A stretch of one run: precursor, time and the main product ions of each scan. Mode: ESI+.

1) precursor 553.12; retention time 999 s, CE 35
m/e	Abund
535.59	10
534.81	12
521.02	13
509.08	5
506.40	10
493.13	95
468.22	9
464.12	52
463.19	25
424.28	20
419.11	33
403.09	78
379.21	9
367.13	15
363.09	100
354.10	17
349.24	13
237.14	11

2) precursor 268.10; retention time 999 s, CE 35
m/e	Abund
135.87	100

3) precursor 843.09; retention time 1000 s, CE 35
m/e	Abund
744.85	100
708.86	54
683.01	32
670.82	48

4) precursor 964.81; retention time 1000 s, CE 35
m/e	Abund
946.73	100

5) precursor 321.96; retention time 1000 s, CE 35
m/e	Abund
314.34	8
304.94	100
286.93	37
285.64	6
279.07	32
278.45	12
276.91	45
260.93	99
249.10	4
232.92	45
192.90	22
175.98	14

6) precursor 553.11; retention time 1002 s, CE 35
m/e	Abund
552.83	23
535.45	20
525.65	26
521.18	17
493.19	72
457.90	17
455.00	45
449.03	13
420.82	13
418.93	21
403.30	32
381.07	14
368.35	13
363.07	100
360.48	35
308.80	17
307.10	8
297.92	8

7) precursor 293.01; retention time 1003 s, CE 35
m/e	Abund
274.95	24
246.82	100
202.86	38
176.84	10

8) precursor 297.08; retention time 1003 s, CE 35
m/e	Abund
280.96	100

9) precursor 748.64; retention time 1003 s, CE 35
m/e	Abund
657.97	50
650.76	27
649.81	100
556.80	87
517.14	54
502.84	44
265.02	16

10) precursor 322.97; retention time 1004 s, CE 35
m/e	Abund
304.86	80
286.87	34
278.99	45
278.09	6
276.90	41
260.86	100
232.90	44
205.92	5
192.92	18
188.93	5
175.91	17

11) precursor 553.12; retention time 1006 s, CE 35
m/e	Abund
535.06	35
494.25	20
493.06	100
490.95	31
461.37	13
454.92	24
437.34	17
420.86	42
418.80	25
405.11	14
403.06	33
390.87	13
381.22	15
363.07	31
347.04	13
323.20	19
306.89	24
210.99	22

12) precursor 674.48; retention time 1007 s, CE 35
m/e	Abund
657.50	29
656.56	6
629.70	35
628.84	23
601.23	10
577.09	20
575.82	100
569.05	11
559.31	34
557.89	11
556.78	18
544.11	10
540.73	35
539.75	12
538.90	49
488.49	18
428.04	46

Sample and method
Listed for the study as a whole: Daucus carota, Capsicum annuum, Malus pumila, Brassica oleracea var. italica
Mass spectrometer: LTQ-FT (Thermo Fisher Scientific)
This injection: organism: Spinacia oleracea; tissue: shoot; isolate: KDRI2022_SE62_KP013
Study: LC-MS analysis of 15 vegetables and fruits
